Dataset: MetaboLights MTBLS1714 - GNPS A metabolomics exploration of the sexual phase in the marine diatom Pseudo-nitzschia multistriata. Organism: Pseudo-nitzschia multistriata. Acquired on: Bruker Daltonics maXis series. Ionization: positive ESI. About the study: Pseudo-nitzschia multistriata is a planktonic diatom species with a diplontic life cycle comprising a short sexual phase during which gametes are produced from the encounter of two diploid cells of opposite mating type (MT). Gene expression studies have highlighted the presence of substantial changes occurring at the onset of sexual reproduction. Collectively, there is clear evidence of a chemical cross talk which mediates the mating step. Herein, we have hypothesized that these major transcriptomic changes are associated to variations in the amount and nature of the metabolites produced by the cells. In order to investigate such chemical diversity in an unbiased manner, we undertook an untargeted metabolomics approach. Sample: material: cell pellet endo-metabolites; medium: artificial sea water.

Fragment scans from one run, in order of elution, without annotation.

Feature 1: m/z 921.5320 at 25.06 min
ms2 = [
    (449.1526, 4),
    (464.1757, 4),
    (478.1919, 4),
    (483.2194, 6),
    (485.2327, 3),
    (487.2115, 4),
    (493.1807, 6),
    (494.1857, 4),
    (495.1582, 4),
    (499.2119, 3),
    (504.1728, 3),
    (507.1590, 5),
    (509.1741, 5),
    (519.1962, 4),
    (520.1646, 4),
    (522.1829, 7),
    (523.1882, 7),
    (524.1800, 3),
    (537.2049, 14),
    (538.2068, 5),
    (539.2057, 4),
    (593.1973, 3),
    (625.2216, 100),
    (626.2250, 43),
    (627.2205, 31),
    (628.2235, 9),
    (641.2182, 3),
    (642.2252, 8),
    (643.2319, 38),
    (644.2350, 14),
    (645.2307, 12),
    (903.5199, 15),
    (904.5233, 10),
    (905.5209, 7),
    (906.5212, 4),
    (921.5276, 6)
]

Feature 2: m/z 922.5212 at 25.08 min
ms2 = [
    (442.2158, 3),
    (449.1534, 4),
    (455.2236, 4),
    (457.2368, 4),
    (464.1763, 6),
    (478.1937, 4),
    (483.2170, 5),
    (484.2229, 4),
    (487.2137, 4),
    (493.1808, 4),
    (494.1855, 5),
    (495.1580, 5),
    (507.1563, 5),
    (509.1751, 5),
    (519.1956, 5),
    (521.1711, 4),
    (522.1810, 8),
    (523.1887, 7),
    (537.2061, 15),
    (538.2080, 4),
    (539.2045, 5),
    (593.1978, 4),
    (625.2226, 100),
    (626.2260, 40),
    (627.2219, 40),
    (628.2238, 12),
    (642.2250, 7),
    (643.2333, 38),
    (644.2354, 17),
    (645.2313, 15),
    (646.2333, 5),
    (903.5189, 15),
    (904.5250, 9),
    (905.5197, 9),
    (906.5217, 4),
    (922.5334, 4)
]

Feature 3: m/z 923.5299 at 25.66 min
ms2 = [
    (471.1800, 6),
    (473.1956, 6),
    (475.2117, 6),
    (487.2111, 5),
    (494.1872, 6),
    (495.1551, 9),
    (496.1634, 7),
    (507.1582, 8),
    (509.1714, 9),
    (510.1776, 6),
    (521.1766, 5),
    (522.1823, 9),
    (523.1891, 9),
    (524.1904, 6),
    (525.1839, 6),
    (537.2050, 25),
    (538.2087, 11),
    (539.2040, 10),
    (625.2206, 21),
    (626.2243, 9),
    (627.2173, 12),
    (642.2226, 15),
    (643.2311, 100),
    (644.2338, 46),
    (645.2294, 50),
    (646.2318, 16),
    (921.5287, 35),
    (923.5283, 26)
]

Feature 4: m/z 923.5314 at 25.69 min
ms2 = [
    (494.1882, 5),
    (495.1566, 7),
    (496.1661, 5),
    (507.1582, 5),
    (509.1734, 8),
    (510.1781, 4),
    (522.1818, 10),
    (523.1887, 10),
    (537.2065, 14),
    (538.2083, 8),
    (539.2031, 8),
    (625.2217, 23),
    (626.2218, 10),
    (627.2180, 10),
    (628.2226, 6),
    (642.2249, 13),
    (643.2319, 100),
    (644.2343, 51),
    (645.2296, 45),
    (646.2332, 12),
    (921.5303, 34),
    (923.5294, 20)
]

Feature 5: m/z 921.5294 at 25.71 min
ms2 = [
    (420.2295, 7),
    (421.2351, 7),
    (465.2282, 12),
    (466.2302, 17),
    (467.2363, 9),
    (480.2475, 8),
    (488.2183, 7),
    (491.2094, 6),
    (492.2124, 9),
    (494.1847, 8),
    (495.1596, 9),
    (503.2434, 11),
    (504.2466, 18),
    (505.2497, 9),
    (509.1732, 9),
    (522.1808, 10),
    (523.1873, 9),
    (537.2054, 23),
    (538.2086, 6),
    (539.2039, 10),
    (625.2206, 21),
    (626.2249, 11),
    (627.2195, 9),
    (640.2836, 12),
    (641.2871, 9),
    (642.2261, 14),
    (643.2318, 100),
    (644.2352, 43),
    (645.2310, 29),
    (646.2323, 10),
    (886.5536, 10),
    (887.5586, 22),
    (888.5609, 8),
    (918.5812, 10),
    (919.5860, 36),
    (921.5299, 48)
]

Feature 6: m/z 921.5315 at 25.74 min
ms2 = [
    (447.2172, 6),
    (465.2274, 10),
    (466.2324, 11),
    (467.2355, 5),
    (480.2481, 5),
    (488.2162, 5),
    (491.2061, 5),
    (492.2108, 10),
    (495.1561, 6),
    (501.2270, 5),
    (503.2452, 13),
    (504.2482, 14),
    (505.2516, 7),
    (507.1598, 8),
    (509.1717, 6),
    (522.1811, 10),
    (523.1885, 9),
    (537.2054, 21),
    (538.2080, 7),
    (539.2037, 9),
    (608.2569, 5),
    (625.2198, 21),
    (626.2245, 10),
    (627.2206, 10),
    (640.2855, 12),
    (641.2881, 8),
    (642.2234, 14),
    (643.2315, 100),
    (644.2350, 48),
    (645.2303, 36),
    (646.2326, 12),
    (886.5554, 7),
    (887.5581, 25),
    (918.5818, 10),
    (919.5859, 33),
    (921.5288, 37)
]

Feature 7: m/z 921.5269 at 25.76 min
ms2 = [
    (420.2289, 5),
    (465.2284, 9),
    (466.2314, 11),
    (467.2354, 8),
    (475.2141, 6),
    (487.2132, 6),
    (491.2087, 5),
    (492.2105, 8),
    (495.1589, 7),
    (496.1647, 6),
    (503.2441, 10),
    (504.2479, 11),
    (505.2502, 9),
    (507.1573, 6),
    (509.1745, 6),
    (522.1809, 9),
    (523.1893, 11),
    (537.2066, 21),
    (538.2083, 8),
    (539.2020, 6),
    (625.2227, 20),
    (626.2249, 8),
    (627.2202, 7),
    (640.2870, 9),
    (641.2884, 9),
    (642.2230, 15),
    (643.2319, 100),
    (644.2343, 42),
    (645.2301, 29),
    (646.2323, 8),
    (886.5590, 8),
    (887.5591, 20),
    (888.5609, 6),
    (918.5824, 11),
    (919.5854, 36),
    (921.5307, 37)
]

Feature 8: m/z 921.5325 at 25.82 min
ms2 = [
    (447.2161, 5),
    (465.2293, 6),
    (466.2304, 11),
    (473.1960, 5),
    (475.2115, 7),
    (487.2130, 7),
    (491.2072, 5),
    (492.2090, 5),
    (495.1577, 8),
    (496.1646, 8),
    (503.2450, 9),
    (504.2473, 8),
    (505.2500, 5),
    (507.1581, 6),
    (508.1640, 5),
    (509.1727, 8),
    (510.1794, 5),
    (521.1731, 5),
    (522.1818, 15),
    (523.1883, 12),
    (524.1910, 5),
    (537.2051, 23),
    (538.2092, 9),
    (539.2015, 7),
    (625.2212, 23),
    (626.2260, 7),
    (627.2193, 6),
    (640.2827, 6),
    (642.2234, 14),
    (643.2310, 100),
    (644.2352, 39),
    (645.2297, 29),
    (646.2331, 12),
    (887.5596, 16),
    (919.5836, 19),
    (921.5286, 41)
]

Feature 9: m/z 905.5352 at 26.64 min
ms2 = [
    (90.9773, 7),
    (226.9525, 9),
    (362.9279, 15),
    (429.1715, 5),
    (430.9142, 8),
    (431.2250, 5),
    (443.1866, 7),
    (444.2295, 5),
    (458.2111, 8),
    (459.2179, 19),
    (460.2231, 12),
    (465.1472, 7),
    (467.2001, 6),
    (479.1641, 30),
    (480.1679, 14),
    (481.1726, 11),
    (493.1790, 27),
    (494.1863, 35),
    (495.1941, 24),
    (496.1870, 11),
    (497.1930, 6),
    (507.1957, 6),
    (539.1866, 11),
    (540.1868, 6),
    (541.1815, 4),
    (567.2154, 43),
    (568.2197, 14),
    (569.2153, 15),
    (570.2151, 5),
    (626.2293, 14),
    (627.2376, 55),
    (628.2399, 27),
    (629.2379, 22),
    (630.2377, 5),
    (905.5345, 100)
]

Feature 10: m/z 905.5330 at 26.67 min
ms2 = [
    (90.9766, 8),
    (226.9519, 8),
    (362.9270, 9),
    (429.2081, 4),
    (430.9149, 5),
    (431.2222, 5),
    (443.1858, 4),
    (445.2001, 5),
    (458.2113, 6),
    (459.2169, 23),
    (460.2224, 16),
    (465.1479, 7),
    (466.1529, 6),
    (467.1999, 8),
    (479.1636, 28),
    (480.1674, 11),
    (481.1722, 9),
    (482.1760, 6),
    (493.1790, 22),
    (494.1849, 35),
    (495.1913, 25),
    (496.1846, 16),
    (497.1911, 10),
    (507.1950, 7),
    (539.1843, 15),
    (540.1877, 7),
    (541.1805, 5),
    (567.2151, 41),
    (568.2198, 16),
    (569.2144, 15),
    (570.2162, 5),
    (626.2286, 15),
    (627.2366, 54),
    (628.2391, 19),
    (629.2366, 18),
    (905.5333, 100)
]

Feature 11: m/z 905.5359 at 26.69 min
ms2 = [
    (90.9767, 6),
    (226.9519, 7),
    (362.9270, 5),
    (429.1708, 5),
    (430.9128, 9),
    (431.2252, 4),
    (443.1894, 5),
    (444.1930, 4),
    (445.1999, 4),
    (457.2022, 5),
    (458.2095, 6),
    (459.2174, 27),
    (460.2232, 12),
    (465.1480, 8),
    (466.1539, 4),
    (467.1998, 8),
    (479.1630, 29),
    (479.2005, 4),
    (480.1686, 16),
    (481.1757, 9),
    (493.1797, 26),
    (494.1856, 34),
    (495.1913, 22),
    (496.1931, 10),
    (497.1906, 8),
    (507.1952, 6),
    (539.1834, 14),
    (567.2162, 43),
    (568.2186, 16),
    (569.2139, 17),
    (626.2278, 14),
    (627.2364, 56),
    (628.2396, 21),
    (629.2359, 20),
    (630.2403, 6),
    (905.5342, 100)
]

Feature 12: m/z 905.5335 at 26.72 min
ms2 = [
    (90.9765, 4),
    (226.9521, 5),
    (362.9273, 5),
    (431.2234, 5),
    (443.1865, 6),
    (444.1936, 5),
    (445.2034, 5),
    (458.2092, 4),
    (459.2185, 18),
    (460.2232, 11),
    (465.1489, 8),
    (466.1532, 4),
    (467.2000, 8),
    (479.1634, 26),
    (480.1696, 16),
    (481.1653, 10),
    (482.1705, 4),
    (493.1803, 24),
    (494.1866, 33),
    (495.1917, 24),
    (496.1856, 11),
    (497.1917, 6),
    (507.1949, 7),
    (539.1848, 10),
    (540.1871, 4),
    (541.1856, 4),
    (567.2159, 46),
    (568.2192, 17),
    (569.2139, 15),
    (570.2159, 4),
    (626.2289, 12),
    (627.2368, 58),
    (628.2404, 24),
    (629.2360, 19),
    (630.2388, 5),
    (905.5345, 100)
]

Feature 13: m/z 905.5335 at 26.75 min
ms2 = [
    (226.9519, 5),
    (362.9275, 4),
    (430.9147, 4),
    (431.2231, 5),
    (443.1867, 6),
    (444.1938, 4),
    (458.2097, 7),
    (459.2176, 21),
    (460.2240, 10),
    (465.1479, 8),
    (466.1530, 5),
    (467.1990, 8),
    (468.2043, 4),
    (479.1636, 27),
    (480.1687, 18),
    (481.1729, 12),
    (482.1733, 4),
    (493.1794, 27),
    (494.1854, 39),
    (495.1904, 25),
    (496.1852, 11),
    (497.1919, 5),
    (507.1942, 7),
    (539.1844, 14),
    (540.1870, 6),
    (541.1815, 4),
    (567.2161, 51),
    (568.2181, 19),
    (569.2151, 15),
    (570.2148, 5),
    (626.2300, 15),
    (627.2361, 54),
    (628.2391, 24),
    (629.2361, 19),
    (630.2369, 5),
    (905.5343, 100)
]

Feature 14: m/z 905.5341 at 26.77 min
ms2 = [
    (430.9131, 3),
    (431.2220, 4),
    (443.1863, 4),
    (444.1931, 5),
    (445.2030, 4),
    (445.2384, 3),
    (458.2100, 6),
    (459.2176, 20),
    (460.2234, 9),
    (465.1477, 7),
    (466.1527, 3),
    (467.1997, 7),
    (479.1637, 27),
    (480.1691, 13),
    (481.1624, 7),
    (481.1762, 8),
    (482.1756, 4),
    (493.1784, 22),
    (494.1864, 32),
    (495.1916, 20),
    (496.1868, 9),
    (497.1907, 6),
    (507.1949, 6),
    (539.1844, 10),
    (540.1885, 3),
    (541.1832, 4),
    (567.2160, 51),
    (568.2186, 17),
    (569.2144, 17),
    (570.2170, 3),
    (626.2289, 14),
    (627.2365, 60),
    (628.2385, 24),
    (629.2349, 23),
    (630.2372, 6),
    (905.5338, 100)
]

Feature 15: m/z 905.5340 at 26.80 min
ms2 = [
    (226.9517, 4),
    (431.2229, 4),
    (443.1865, 6),
    (444.1923, 6),
    (445.2012, 5),
    (457.2018, 4),
    (458.2097, 6),
    (459.2173, 23),
    (460.2229, 13),
    (461.2291, 4),
    (465.1478, 8),
    (467.2000, 8),
    (479.1636, 29),
    (480.1696, 18),
    (481.1747, 12),
    (482.1783, 4),
    (493.1791, 28),
    (494.1859, 38),
    (495.1906, 26),
    (496.1887, 12),
    (497.1918, 7),
    (507.1957, 7),
    (508.1993, 4),
    (539.1841, 14),
    (540.1860, 5),
    (541.1807, 6),
    (567.2156, 52),
    (568.2187, 19),
    (569.2146, 15),
    (570.2159, 4),
    (626.2296, 14),
    (627.2368, 58),
    (628.2390, 24),
    (629.2369, 21),
    (630.2380, 5),
    (905.5337, 100)
]

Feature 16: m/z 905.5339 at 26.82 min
ms2 = [
    (226.9520, 4),
    (431.2234, 4),
    (443.1864, 5),
    (444.1948, 4),
    (445.2016, 4),
    (457.2032, 3),
    (458.2090, 5),
    (459.2185, 22),
    (460.2243, 12),
    (461.2302, 4),
    (465.1482, 7),
    (467.1483, 3),
    (467.1997, 8),
    (479.1636, 30),
    (480.1690, 14),
    (481.1748, 11),
    (482.1750, 3),
    (493.1799, 23),
    (494.1862, 33),
    (495.1919, 24),
    (496.1874, 9),
    (497.1914, 8),
    (507.1956, 7),
    (539.1851, 12),
    (540.1872, 3),
    (541.1834, 4),
    (567.2162, 46),
    (568.2198, 17),
    (569.2143, 11),
    (570.2177, 5),
    (626.2291, 12),
    (627.2372, 58),
    (628.2402, 22),
    (629.2356, 19),
    (630.2376, 5),
    (905.5351, 100)
]

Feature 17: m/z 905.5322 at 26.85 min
ms2 = [
    (226.9518, 4),
    (431.2224, 4),
    (443.1846, 6),
    (444.1925, 4),
    (445.1998, 5),
    (458.2088, 5),
    (459.2170, 22),
    (460.2226, 11),
    (465.1469, 8),
    (466.1519, 4),
    (467.1982, 6),
    (468.2015, 4),
    (479.1626, 29),
    (480.1674, 14),
    (481.1656, 10),
    (482.1657, 4),
    (493.1783, 27),
    (494.1849, 32),
    (495.1902, 24),
    (496.1857, 10),
    (497.1889, 7),
    (507.1935, 8),
    (539.1838, 12),
    (540.1863, 4),
    (541.1829, 4),
    (553.1962, 4),
    (567.2147, 47),
    (568.2178, 18),
    (569.2127, 14),
    (570.2151, 4),
    (626.2279, 12),
    (627.2355, 60),
    (628.2371, 23),
    (629.2339, 20),
    (630.2370, 5),
    (905.5332, 100)
]

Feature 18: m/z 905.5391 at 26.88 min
ms2 = [
    (431.2220, 5),
    (443.1858, 4),
    (444.1932, 4),
    (445.1999, 4),
    (457.2009, 4),
    (458.2080, 6),
    (459.2174, 20),
    (460.2221, 10),
    (465.1462, 6),
    (466.1512, 3),
    (467.1977, 6),
    (479.1620, 24),
    (480.1678, 12),
    (481.1692, 9),
    (482.1690, 4),
    (493.1778, 24),
    (494.1849, 33),
    (495.1899, 22),
    (496.1860, 12),
    (497.1892, 7),
    (507.1928, 6),
    (508.1980, 3),
    (539.1836, 10),
    (540.1859, 5),
    (541.1818, 4),
    (553.1976, 3),
    (567.2144, 44),
    (568.2166, 18),
    (569.2131, 15),
    (570.2142, 5),
    (626.2278, 13),
    (627.2350, 63),
    (628.2384, 25),
    (629.2344, 22),
    (630.2356, 5),
    (905.5321, 100)
]

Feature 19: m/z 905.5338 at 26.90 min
ms2 = [
    (431.2222, 6),
    (443.1856, 6),
    (444.1929, 5),
    (445.2014, 6),
    (457.2024, 4),
    (458.2101, 6),
    (459.2172, 25),
    (460.2230, 14),
    (465.1485, 8),
    (466.1533, 5),
    (467.1994, 9),
    (468.2026, 4),
    (479.1628, 32),
    (480.1684, 17),
    (481.1724, 11),
    (482.1714, 5),
    (493.1784, 29),
    (494.1857, 38),
    (495.1908, 25),
    (496.1843, 12),
    (497.1897, 7),
    (507.1943, 8),
    (508.2000, 4),
    (539.1846, 14),
    (540.1876, 4),
    (553.2004, 4),
    (567.2158, 50),
    (568.2190, 19),
    (569.2146, 17),
    (570.2170, 4),
    (626.2287, 13),
    (627.2369, 61),
    (628.2399, 24),
    (629.2361, 21),
    (630.2391, 6),
    (905.5344, 100)
]

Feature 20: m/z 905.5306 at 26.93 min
ms2 = [
    (431.2225, 5),
    (443.1860, 6),
    (444.1931, 4),
    (445.2008, 4),
    (457.2003, 3),
    (458.2085, 4),
    (459.2170, 21),
    (460.2224, 11),
    (465.1468, 9),
    (466.1520, 4),
    (467.1984, 7),
    (468.2007, 3),
    (479.1627, 27),
    (480.1679, 15),
    (481.1736, 10),
    (482.1685, 4),
    (493.1786, 26),
    (494.1855, 32),
    (495.1912, 24),
    (496.1855, 10),
    (497.1888, 6),
    (507.1943, 7),
    (539.1840, 12),
    (540.1860, 5),
    (541.1818, 5),
    (553.1988, 4),
    (567.2151, 51),
    (568.2189, 17),
    (569.2137, 16),
    (570.2147, 4),
    (626.2290, 13),
    (627.2360, 64),
    (628.2386, 25),
    (629.2350, 22),
    (630.2366, 7),
    (905.5334, 100)
]

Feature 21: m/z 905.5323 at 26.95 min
ms2 = [
    (226.9525, 3),
    (431.2229, 5),
    (443.1874, 4),
    (444.1932, 4),
    (445.2004, 5),
    (457.2010, 3),
    (458.2101, 6),
    (459.2176, 21),
    (460.2237, 12),
    (461.2292, 4),
    (465.1471, 8),
    (466.1532, 4),
    (467.1996, 8),
    (479.1633, 30),
    (480.1684, 16),
    (481.1760, 11),
    (482.1697, 4),
    (493.1788, 27),
    (494.1860, 38),
    (495.1915, 24),
    (496.1877, 12),
    (497.1907, 6),
    (507.1944, 8),
    (539.1837, 14),
    (540.1870, 4),
    (541.1830, 4),
    (567.2155, 52),
    (568.2192, 20),
    (569.2141, 17),
    (570.2159, 5),
    (626.2296, 14),
    (627.2365, 68),
    (628.2389, 24),
    (629.2357, 22),
    (630.2387, 5),
    (905.5339, 100)
]

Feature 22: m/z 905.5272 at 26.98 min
ms2 = [
    (431.2239, 4),
    (443.1866, 5),
    (444.1938, 3),
    (445.2019, 4),
    (457.2029, 3),
    (458.2097, 5),
    (459.2176, 20),
    (460.2236, 10),
    (465.1475, 6),
    (466.1527, 4),
    (467.1987, 7),
    (469.1973, 3),
    (479.1636, 26),
    (480.1693, 13),
    (481.1736, 8),
    (482.1675, 4),
    (493.1791, 23),
    (494.1856, 30),
    (495.1908, 21),
    (496.1867, 9),
    (497.1912, 5),
    (507.1947, 6),
    (508.1991, 3),
    (539.1848, 10),
    (540.1878, 4),
    (541.1822, 4),
    (553.1977, 3),
    (567.2158, 48),
    (568.2182, 16),
    (569.2147, 14),
    (626.2274, 12),
    (627.2361, 57),
    (628.2384, 22),
    (629.2342, 20),
    (630.2374, 5),
    (905.5334, 100)
]

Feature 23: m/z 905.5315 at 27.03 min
ms2 = [
    (429.2070, 3),
    (431.2221, 5),
    (443.1869, 5),
    (444.1932, 3),
    (445.2015, 4),
    (457.2021, 3),
    (458.2097, 5),
    (459.2177, 18),
    (460.2234, 10),
    (465.1476, 5),
    (466.1541, 4),
    (467.1994, 6),
    (468.2031, 3),
    (479.1633, 22),
    (480.1684, 13),
    (481.1727, 8),
    (482.1680, 3),
    (493.1794, 23),
    (494.1862, 27),
    (495.1920, 23),
    (496.1866, 10),
    (497.1905, 5),
    (507.1952, 5),
    (539.1842, 11),
    (540.1888, 4),
    (541.1833, 3),
    (567.2159, 46),
    (568.2188, 15),
    (569.2135, 13),
    (570.2169, 4),
    (626.2292, 15),
    (627.2366, 63),
    (628.2389, 25),
    (629.2355, 18),
    (630.2377, 6),
    (905.5340, 100)
]

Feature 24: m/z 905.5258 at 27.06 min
ms2 = [
    (431.2228, 5),
    (443.1873, 4),
    (444.1929, 4),
    (445.2014, 4),
    (457.2018, 4),
    (458.2095, 5),
    (459.2171, 22),
    (460.2234, 11),
    (465.1483, 8),
    (466.1541, 4),
    (467.1999, 6),
    (468.2036, 3),
    (479.1635, 25),
    (480.1688, 14),
    (481.1735, 9),
    (482.1693, 4),
    (493.1790, 24),
    (494.1859, 31),
    (495.1913, 23),
    (496.1882, 11),
    (497.1906, 6),
    (507.1952, 6),
    (539.1850, 11),
    (540.1862, 4),
    (541.1801, 4),
    (553.1980, 3),
    (567.2164, 44),
    (568.2191, 17),
    (569.2150, 15),
    (570.2156, 4),
    (626.2297, 14),
    (627.2368, 62),
    (628.2396, 22),
    (629.2349, 18),
    (630.2383, 5),
    (905.5343, 100)
]

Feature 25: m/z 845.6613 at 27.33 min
ms2 = [
    (226.9525, 4),
    (543.4380, 4),
    (845.6633, 100)
]

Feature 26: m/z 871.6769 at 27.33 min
ms2 = [
    (67.0542, 2),
    (90.9768, 6),
    (158.9646, 4),
    (226.9520, 11),
    (325.2138, 3),
    (362.9264, 3),
    (430.9132, 4),
    (569.4519, 5),
    (617.4524, 5),
    (871.6783, 100)
]

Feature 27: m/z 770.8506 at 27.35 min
ms2 = [
    (90.9766, 47),
    (158.9640, 14),
    (226.9516, 100),
    (227.9555, 4),
    (294.9390, 12),
    (362.9264, 33),
    (363.9299, 2),
    (430.9138, 18),
    (498.9008, 3),
    (566.8875, 2),
    (702.8606, 1)
]

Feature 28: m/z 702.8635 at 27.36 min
ms2 = [
    (90.9767, 35),
    (158.9644, 9),
    (226.9517, 100),
    (227.9550, 4),
    (228.9565, 2),
    (288.9218, 2),
    (294.9391, 12),
    (362.9267, 23),
    (430.9139, 9)
]

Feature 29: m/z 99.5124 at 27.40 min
ms2 = [
    (55.9341, 10),
    (57.9347, 10),
    (59.9300, 10),
    (68.9939, 5),
    (72.9371, 41),
    (74.9373, 5),
    (77.9988, 34),
    (78.9989, 19),
    (81.9374, 23),
    (82.9966, 17),
    (87.0039, 100),
    (88.0043, 51),
    (89.0019, 20),
    (96.0091, 13),
    (97.0096, 39),
    (98.0063, 14)
]

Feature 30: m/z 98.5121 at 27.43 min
ms2 = [
    (55.9343, 11),
    (57.9349, 8),
    (59.9301, 4),
    (68.9934, 6),
    (70.9415, 3),
    (71.9401, 2),
    (72.9371, 40),
    (74.9374, 3),
    (77.9987, 37),
    (78.9989, 7),
    (81.9376, 24),
    (82.9965, 16),
    (83.9964, 3),
    (86.0064, 5),
    (87.0041, 100),
    (88.0043, 21),
    (89.0020, 5),
    (90.9482, 3),
    (95.9540, 2),
    (96.0095, 14),
    (96.9998, 4),
    (97.0097, 14)
]

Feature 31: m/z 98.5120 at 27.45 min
ms2 = [
    (55.9344, 11),
    (56.9421, 1),
    (57.9345, 3),
    (59.9306, 2),
    (68.9934, 5),
    (71.9404, 2),
    (72.9370, 39),
    (77.0009, 2),
    (77.9987, 39),
    (78.9988, 4),
    (79.9422, 2),
    (81.9372, 24),
    (82.9964, 16),
    (83.9973, 2),
    (86.0065, 5),
    (87.0040, 100),
    (88.0042, 11),
    (89.0022, 3),
    (90.9477, 3),
    (95.9526, 2),
    (96.0093, 18),
    (96.9995, 2),
    (97.0096, 8)
]

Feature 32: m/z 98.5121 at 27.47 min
ms2 = [
    (55.9344, 4),
    (56.9421, 1),
    (57.9348, 1),
    (68.9934, 11),
    (70.9419, 2),
    (72.9371, 30),
    (77.0012, 3),
    (77.9987, 56),
    (78.9990, 7),
    (79.9968, 1),
    (81.9374, 15),
    (81.9992, 2),
    (82.9966, 30),
    (83.9967, 2),
    (86.0061, 4),
    (87.0041, 100),
    (88.0045, 10),
    (89.0021, 3),
    (90.9478, 1),
    (96.0094, 16),
    (96.9998, 5),
    (97.0096, 7)
]

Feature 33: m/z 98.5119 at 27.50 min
ms2 = [
    (55.9344, 3),
    (68.9934, 7),
    (72.9372, 28),
    (77.0012, 2),
    (77.9987, 50),
    (78.9991, 5),
    (81.9374, 14),
    (81.9990, 2),
    (82.9965, 27),
    (83.9969, 2),
    (86.0064, 5),
    (87.0040, 100),
    (88.0044, 6),
    (89.0023, 2),
    (90.9481, 2),
    (95.9531, 1),
    (96.0094, 16),
    (96.9997, 3),
    (97.0097, 4)
]

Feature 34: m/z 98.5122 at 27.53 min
ms2 = [
    (55.9343, 5),
    (57.9346, 1),
    (68.9933, 9),
    (70.9418, 2),
    (72.9372, 28),
    (77.0012, 3),
    (77.9986, 57),
    (78.9987, 4),
    (79.9964, 2),
    (81.9375, 17),
    (81.9987, 2),
    (82.9966, 28),
    (86.0062, 5),
    (87.0040, 100),
    (88.0043, 7),
    (89.0023, 2),
    (90.9474, 2),
    (95.9531, 1),
    (96.0095, 17),
    (96.9996, 5),
    (97.0095, 5)
]

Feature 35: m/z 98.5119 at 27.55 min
ms2 = [
    (55.9342, 4),
    (68.9934, 10),
    (70.9414, 2),
    (72.9370, 27),
    (77.0010, 4),
    (77.9986, 63),
    (78.9989, 4),
    (79.9967, 1),
    (81.9372, 14),
    (81.9990, 2),
    (82.9963, 29),
    (83.9972, 2),
    (86.0064, 6),
    (87.0038, 100),
    (88.0041, 8),
    (89.0013, 1),
    (90.9475, 2),
    (95.0118, 1),
    (96.0092, 15),
    (96.9995, 4),
    (97.0091, 5)
]

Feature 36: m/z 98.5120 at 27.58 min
ms2 = [
    (55.9342, 4),
    (57.9344, 2),
    (68.9934, 8),
    (70.9417, 1),
    (72.9371, 28),
    (74.9373, 1),
    (77.0010, 3),
    (77.9987, 51),
    (78.9991, 3),
    (79.9418, 1),
    (81.9372, 15),
    (82.9965, 26),
    (83.9966, 2),
    (86.0064, 5),
    (87.0040, 100),
    (88.0045, 6),
    (89.0018, 2),
    (90.9480, 2),
    (96.0093, 14),
    (96.9995, 4),
    (97.0095, 3)
]

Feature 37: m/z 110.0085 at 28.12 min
ms2 = [
    (68.9934, 8),
    (70.9418, 6),
    (72.9369, 10),
    (77.9986, 37),
    (81.9372, 13),
    (82.9965, 20),
    (86.0063, 6),
    (87.0040, 100),
    (88.0042, 10),
    (96.0098, 21),
    (97.0095, 6),
    (98.0000, 5),
    (99.9481, 9)
]
